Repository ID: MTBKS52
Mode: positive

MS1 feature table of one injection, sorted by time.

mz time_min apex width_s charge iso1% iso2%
144.986 13.88 2.6e1 6 - - -
524.554 13.88 1.2e1 6 - - -
751.518 13.88 1.1e1 5 - - -
101.069 13.89 2.1e1 9 - - -
101.007 13.89 1.6e1 9 - - -
100.509 13.89 7.6e1 25 - - -
532.420 13.89 5.4e0 5 - - -
153.978 13.90 1.3e1 4 - - -
111.973 13.90 9.2e0 8 - - -
115.968 13.91 3.8e1 7 - - -
438.377 13.91 2.2e1 2 - - -
580.578 13.91 1.8e1 6 - - -
554.612 13.91 6.9e0 5 - - -
490.421 13.92 2.0e1 4 - - -
648.614 13.92 1.3e1 3 - - -
355.278 13.93 2.4e1 4 - - -
100.009 13.93 2.2e1 4 - - -
454.436 13.93 1.7e1 7 - - -
335.275 13.93 9.1e0 5 - - -
555.575 13.94 8.0e0 5 - - -
554.557 13.94 1.4e1 4 - - -
295.884 13.94 9.1e0 6 - - -
186.985 13.95 4.2e1 5 - - -
101.012 13.95 1.5e1 13 - - -
146.986 13.95 1.1e1 3 - - -
102.027 13.95 6.1e0 5 - - -
110.018 13.96 3.5e1 7 - - -
108.023 13.96 1.0e1 6 - - -
702.688 13.96 4.1e0 5 - - -
101.509 13.97 1.7e1 11 - - -
113.515 13.98 1.0e1 3 - - -
337.278 13.99 7.1e1 6 - - -
243.889 13.99 3.4e1 12 - - -
488.401 14.00 9.0e0 3 - - -
184.991 14.00 1.0e2 9 - - -
137.972 14.00 3.8e1 7 - - -
114.012 14.00 1.2e1 10 - - -
128.950 14.01 1.3e1 10 - - -
600.410 14.01 1.1e1 2 - - -
113.964 14.02 2.7e1 5 - - -
140.997 14.03 5.2e1 17 - - -
154.973 14.04 4.8e1 8 - - -
588.542 14.04 1.4e1 4 - - -
154.970 14.05 3.8e1 10 - - -
435.248 14.05 2.5e1 5 - - -
100.006 14.05 1.3e1 5 - - -
672.618 14.05 8.6e0 4 - - -
127.967 14.05 5.1e0 3 - - -
494.484 14.06 1.6e1 4 - - -
338.286 14.07 2.8e1 4 - - -
465.425 14.07 1.3e1 5 - - -
620.622 14.08 1.6e1 4 - - -
137.962 14.09 2.5e1 4 - - -
335.277 14.09 1.1e1 3 - - -
184.989 14.11 8.0e1 8 - - -
352.317 14.11 9.5e1 6 - - -
574.524 14.11 1.2e1 4 - - -
518.516 14.11 8.1e0 4 - - -
112.517 14.12 3.9e1 12 - - -
473.256 14.12 2.3e1 6 - - -
117.959 14.12 1.7e1 7 - - -
375.301 14.13 2.2e1 5 - - -
182.969 14.14 9.8e1 9 - - -
113.017 14.14 4.0e1 15 - - -
468.432 14.14 1.8e1 4 - - -
467.280 14.14 1.4e1 4 - - -
302.983 14.15 6.4e1 4 - - -
504.444 14.15 1.7e1 5 - - -
579.180 14.16 3.4e1 5 - - -
261.225 14.16 3.1e1 4 - - -
580.217 14.16 3.5e1 10 - - -
261.220 14.16 3.3e1 4 - - -
140.952 14.16 1.3e1 5 - - -
101.072 14.17 2.8e1 5 - - -
145.950 14.17 2.0e1 5 - - -
524.521 14.17 1.7e1 4 - - -
270.099 14.18 7.0e1 4 - - -
111.519 14.18 6.4e1 6 - - -
587.523 14.18 7.1e0 5 - - -
110.019 14.19 3.4e1 11 - - -
734.448 14.20 6.6e1 4 - - -
290.614 14.20 6.2e1 7 - - -
639.114 14.20 2.6e1 3 - - -
138.980 14.20 2.2e1 5 - - -
987.534 14.21 4.1e1 3 - - -
115.964 14.21 2.5e1 7 - - -
498.480 14.21 1.4e1 4 - - -
618.605 14.21 1.7e1 3 - - -
483.268 14.22 9.1e1 18 - - -
541.185 14.22 7.4e1 5 - - -
966.554 14.22 2.7e1 3 - - -
579.189 14.23 3.1e1 4 - - -
137.967 14.23 2.3e1 10 - - -
195.997 14.23 2.0e1 4 - - -
711.454 14.24 4.8e1 5 - - -
965.548 14.25 6.6e1 14 - - -
549.414 14.25 3.8e1 8 - - -
484.282 14.25 2.8e1 7 - - -
560.525 14.25 1.7e1 6 - - -
165.992 14.26 2.7e1 6 - - -
115.969 14.26 2.2e1 4 - - -
650.633 14.26 1.1e1 4 - - -
111.522 14.27 7.2e1 28 - - -
374.300 14.27 2.4e1 4 - - -
457.241 14.27 2.2e1 7 - - -
578.191 14.28 9.4e1 14 - - -
599.413 14.28 7.1e1 4 - - -
987.509 14.28 3.5e1 3 - - -
300.972 14.28 2.1e1 3 - - -
100.012 14.28 1.9e1 6 - - -
144.997 14.28 1.4e1 6 - - -
101.502 14.28 9.3e0 6 - - -
600.409 14.29 1.0e2 3 - - -
633.412 14.29 9.0e1 2 - - -
617.421 14.29 7.9e1 4 - - -
548.510 14.29 1.9e1 5 - - -
619.418 14.29 1.6e1 3 - - -
490.421 14.29 1.2e1 5 - - -
574.587 14.29 8.1e0 5 - - -
110.021 14.30 2.9e1 6 - - -
183.963 14.30 1.8e1 4 - - -
112.116 14.30 7.7e0 5 - - -
464.417 14.31 1.3e1 4 - - -
245.872 14.31 9.3e0 4 - - -
534.497 14.32 2.4e1 6 - - -
606.566 14.32 1.8e1 4 - - -
524.516 14.32 2.3e1 7 - - -
302.975 14.33 7.7e1 5 - - -
487.370 14.33 4.5e1 5 - - -
620.582 14.33 1.8e1 4 - - -
650.653 14.33 1.7e1 6 - - -
575.401 14.33 1.3e1 4 - - -
270.102 14.34 6.5e1 5 - - -
580.205 14.34 3.2e1 6 - - -
543.182 14.34 1.8e1 3 - - -
607.171 14.35 2.7e1 4 - - -
125.974 14.35 1.6e1 7 - - -
290.613 14.36 5.5e1 13 - - -
587.514 14.36 9.1e0 3 - - -
508.478 14.37 2.3e1 5 - - -
137.966 14.37 2.3e1 10 - - -
634.594 14.37 2.1e1 4 - - -
1022.473 14.37 1.5e1 4 - - -
182.968 14.38 1.1e2 12 - - -
140.996 14.38 6.3e1 23 - - -
186.981 14.38 3.9e1 6 - - -
154.966 14.38 2.5e1 7 - - -
178.993 14.38 2.2e1 7 - - -
483.279 14.38 8.6e1 6 - - -
141.981 14.38 6.8e1 3 - - -
578.533 14.38 2.5e1 4 - - -
115.967 14.39 2.7e1 3 - - -
101.068 14.39 2.6e1 4 - - -
142.992 14.40 2.4e1 6 - - -
143.965 14.41 6.8e1 3 - - -
101.009 14.41 1.2e1 5 - - -
270.098 14.42 5.4e1 4 - - -
493.456 14.42 1.9e1 4 - - -
554.604 14.42 1.2e1 4 - - -
113.016 14.43 4.6e1 8 - - -
562.530 14.43 2.6e1 4 - - -
618.610 14.43 2.3e1 5 - - -
685.089 14.43 1.2e1 4 - - -
549.509 14.43 1.1e1 4 - - -
500.524 14.43 6.7e0 7 - - -
987.511 14.44 3.0e1 7 - - -
113.965 14.44 1.5e1 7 - - -
632.601 14.45 2.7e1 2 - - -
574.535 14.45 2.2e1 5 - - -
609.632 14.45 1.4e1 3 - - -
531.442 14.45 1.2e1 4 - - -
527.222 14.47 4.4e1 4 - - -
100.014 14.47 2.0e1 11 - - -
505.455 14.47 1.3e1 5 - - -
1021.406 14.47 1.3e1 5 - - -
223.989 14.48 8.2e1 8 - - -
466.261 14.48 6.4e1 6 - - -
537.195 14.48 4.4e1 5 - - -
494.476 14.48 3.9e1 4 - - -
256.906 14.48 1.3e1 4 - - -
483.271 14.49 7.6e1 13 - - -
101.071 14.49 2.6e1 7 - - -
504.455 14.49 3.0e1 7 - - -
541.193 14.50 7.9e1 3 - - -
101.510 14.50 1.1e1 8 - - -
508.487 14.51 3.3e1 5 - - -
538.518 14.51 2.6e1 4 - - -
101.506 14.51 1.3e1 6 - - -
496.490 14.52 3.8e1 6 - - -
604.558 14.52 2.3e1 4 - - -
355.257 14.52 1.2e1 3 - - -
488.420 14.52 1.1e1 6 - - -
578.555 14.53 3.4e1 4 - - -
646.626 14.53 2.3e1 4 - - -
639.140 14.53 2.3e1 3 - - -
442.438 14.53 1.3e1 5 - - -
450.390 14.53 1.3e1 5 - - -
682.130 14.53 1.2e1 4 - - -
424.410 14.53 8.1e0 4 - - -
137.970 14.54 2.6e1 6 - - -
633.591 14.54 1.6e1 6 - - -
154.974 14.55 2.5e1 5 - - -
113.967 14.55 1.3e1 5 - - -
538.157 14.55 1.2e1 4 - - -
578.203 14.56 6.5e1 10 - - -
141.980 14.56 6.1e1 6 - - -
527.237 14.56 3.6e1 4 - - -
604.577 14.56 3.3e1 6 - - -
544.496 14.56 2.0e1 6 - - -
511.241 14.56 1.4e1 5 - - -
531.244 14.56 1.3e1 5 - - -
448.248 14.57 3.7e1 6 - - -
550.540 14.57 3.5e1 8 - - -
536.175 14.57 2.8e1 5 - - -
506.261 14.58 9.7e1 8 1 25 -
223.993 14.58 7.9e1 8 - - -
137.960 14.58 2.9e1 4 - - -
158.960 14.58 1.4e1 11 - - -
270.095 14.59 4.9e1 3 - - -
547.521 14.59 1.3e1 3 - - -
502.439 14.59 9.3e0 2 - - -
541.181 14.60 6.4e1 6 - - -
540.192 14.60 4.7e1 7 - - -
183.966 14.60 2.0e1 4 - - -
185.997 14.60 1.0e1 3 - - -
101.074 14.60 2.6e1 7 - - -
589.426 14.60 1.9e1 4 - - -
478.440 14.61 2.2e1 5 - - -
100.011 14.61 2.2e1 4 - - -
614.530 14.61 1.6e1 4 - - -
490.432 14.61 1.6e1 4 - - -
644.597 14.61 1.5e1 4 - - -
603.552 14.61 1.4e1 4 - - -
462.415 14.61 1.0e1 6 - - -
243.890 14.62 4.8e1 6 - - -
142.996 14.62 2.7e1 10 - - -
662.636 14.62 1.8e1 6 - - -
137.975 14.63 1.8e1 4 - - -
186.977 14.64 4.2e1 7 - - -
566.555 14.65 4.6e1 8 - - -
101.070 14.65 3.1e1 10 - - -
144.983 14.65 2.3e1 4 - - -
368.127 14.65 2.0e1 4 - - -
524.521 14.66 3.9e1 6 - - -
548.495 14.66 3.5e1 4 - - -
618.587 14.67 4.1e1 4 - - -
337.273 14.67 2.9e1 6 - - -
658.592 14.67 1.8e1 5 - - -
519.481 14.67 1.4e1 4 - - -
727.499 14.67 1.3e1 4 - - -
684.636 14.67 1.3e1 4 - - -
677.661 14.67 1.0e1 8 - - -
184.989 14.68 9.7e1 6 - - -
256.918 14.68 1.9e1 4 - - -
507.259 14.68 1.7e1 3 - - -
413.297 14.68 1.3e1 5 - - -
520.487 14.69 4.8e1 11 - - -
165.987 14.69 2.5e1 6 - - -
518.481 14.69 2.4e1 3 - - -
115.963 14.69 2.4e1 4 - - -
563.512 14.69 2.0e1 3 - - -
468.440 14.71 3.4e1 5 - - -
574.508 14.71 2.4e1 5 - - -
438.396 14.71 1.9e1 11 - - -
223.989 14.71 8.0e1 5 - - -
480.460 14.71 4.0e1 4 - - -
145.955 14.71 3.6e1 5 - - -
488.442 14.71 1.6e1 3 - - -
622.624 14.72 3.4e1 8 - - -
606.584 14.72 3.3e1 5 - - -
466.438 14.72 3.0e1 8 - - -
528.533 14.72 1.4e1 4 - - -
629.591 14.72 1.3e1 5 - - -
552.545 14.73 4.4e1 3 - - -
618.605 14.73 3.6e1 5 - - -
241.883 14.73 2.5e1 3 - - -
244.880 14.73 1.1e1 4 - - -
616.591 14.74 2.5e1 5 - - -
523.488 14.74 2.4e1 5 - - -
591.568 14.74 1.8e1 6 - - -
691.717 14.74 1.1e1 5 - - -
608.622 14.75 3.9e1 5 - - -
498.489 14.75 3.4e1 3 - - -
518.460 14.76 4.2e1 3 - - -
644.619 14.76 2.6e1 3 - - -
593.581 14.76 2.2e1 7 - - -
312.256 14.76 5.1e1 6 - - -
562.536 14.76 4.5e1 3 1 58 -
144.984 14.76 3.7e1 5 - - -
599.503 14.76 9.1e0 4 - - -
223.993 14.77 1.0e2 7 - - -
536.515 14.77 5.5e1 6 - - -
578.185 14.77 3.1e1 6 - - -
732.746 14.77 9.9e0 3 - - -
243.888 14.78 6.2e1 6 - - -
101.506 14.78 1.7e1 8 - - -
686.696 14.78 1.0e1 4 - - -
648.627 14.79 3.6e1 4 - - -
732.437 14.79 2.4e1 5 - - -
478.423 14.79 2.3e1 4 - - -
286.895 14.79 1.1e1 5 - - -
436.393 14.79 5.4e0 4 - - -
143.963 14.80 7.4e1 13 - - -
564.551 14.80 5.7e1 9 - - -
522.497 14.80 5.7e1 3 - - -
482.461 14.80 5.0e1 4 - - -
142.990 14.80 3.2e1 5 - - -
698.649 14.80 1.5e1 4 - - -
506.477 14.81 5.9e1 7 - - -
494.466 14.81 5.6e1 13 - - -
564.537 14.81 4.9e1 5 - - -
578.547 14.81 4.6e1 5 - - -
567.549 14.81 2.6e1 6 - - -
588.558 14.82 3.8e1 6 - - -
579.584 14.82 2.5e1 4 - - -
186.985 14.82 4.9e1 9 - - -
480.464 14.82 4.5e1 4 - - -
551.554 14.82 2.9e1 4 - - -
649.626 14.82 2.0e1 4 - - -
665.676 14.82 1.8e1 8 - - -
508.482 14.83 7.1e1 9 - - -
506.257 14.83 4.4e1 7 - - -
604.572 14.83 4.1e1 4 - - -
245.884 14.83 3.0e1 4 - - -
595.585 14.83 2.8e1 4 - - -
165.990 14.83 2.3e1 4 - - -
611.632 14.83 1.9e1 5 - - -
566.571 14.84 4.9e1 6 - - -
673.610 14.84 1.5e1 5 - - -
565.545 14.85 3.0e1 6 - - -
103.958 14.86 1.7e1 3 - - -
482.470 14.87 5.9e1 7 - - -
424.385 14.87 1.2e1 3 - - -
607.625 14.87 2.5e1 5 - - -
452.431 14.87 2.3e1 4 - - -
520.495 14.88 5.9e1 8 - - -
114.016 14.88 1.5e1 5 - - -
557.476 14.88 9.1e0 6 - - -
560.516 14.89 5.7e1 6 - - -
466.431 14.89 3.3e1 4 - - -
704.683 14.89 1.9e1 5 - - -
630.587 14.90 3.4e1 4 - - -
526.524 14.91 5.2e1 8 - - -
602.549 14.91 3.3e1 7 - - -
610.621 14.92 4.9e1 7 - - -
144.988 14.92 4.1e1 5 - - -
577.554 14.92 2.4e1 5 - - -
628.580 14.92 2.4e1 3 - - -
567.541 14.93 2.5e1 4 - - -
117.955 14.93 1.2e1 3 - - -
522.503 14.93 7.9e1 8 - - -
466.438 14.93 3.3e1 6 - - -
101.501 14.93 1.4e1 9 - - -
142.987 14.94 3.9e1 7 - - -
457.344 14.94 3.7e1 5 - - -
137.970 14.94 2.9e1 4 - - -
510.508 14.95 7.3e1 5 - - -
534.501 14.95 6.2e1 4 - - -
608.617 14.95 5.6e1 9 - - -
506.465 14.95 5.1e1 6 - - -
656.604 14.96 2.6e1 4 - - -
101.507 14.96 2.3e1 5 - - -
241.890 14.97 2.6e1 5 - - -
141.987 14.98 9.8e1 4 - - -
496.477 14.98 8.0e1 6 - - -
516.438 14.98 2.1e1 5 - - -
392.299 14.98 1.0e1 6 - - -
592.558 14.98 6.0e1 3 - - -
658.626 14.98 3.6e1 7 - - -
284.909 14.98 3.6e1 5 - - -
605.563 14.98 2.6e1 5 - - -
338.313 14.98 1.4e1 5 - - -
113.516 14.98 1.2e1 10 - - -
354.335 14.99 8.0e1 6 - - -
377.329 14.99 6.3e1 4 - - -
606.594 14.99 5.8e1 4 - - -
115.963 14.99 4.4e1 9 - - -
569.560 14.99 2.3e1 6 - - -
154.966 14.99 1.6e1 5 - - -
336.322 15.00 5.4e1 3 - - -
101.073 15.00 5.4e1 10 - - -
549.513 15.00 3.7e1 3 - - -
117.958 15.00 2.0e1 2 - - -
564.548 15.01 7.6e1 3 - - -
562.517 15.01 7.2e1 3 - - -
582.580 15.01 4.8e1 3 - - -
101.007 15.01 2.7e1 8 - - -
612.604 15.01 2.3e1 6 - - -
552.541 15.02 6.6e1 5 - - -
526.542 15.02 5.7e1 4 - - -
608.597 15.02 5.5e1 5 - - -
467.426 15.02 1.0e1 3 - - -
580.576 15.03 6.3e1 12 - - -
563.547 15.03 3.6e1 3 - - -
156.991 15.03 2.3e1 6 - - -
125.974 15.03 1.9e1 4 - - -
510.491 15.04 7.8e1 5 - - -
560.506 15.04 6.6e1 4 - - -
512.507 15.04 5.1e1 4 - - -
413.322 15.04 4.6e1 4 - - -
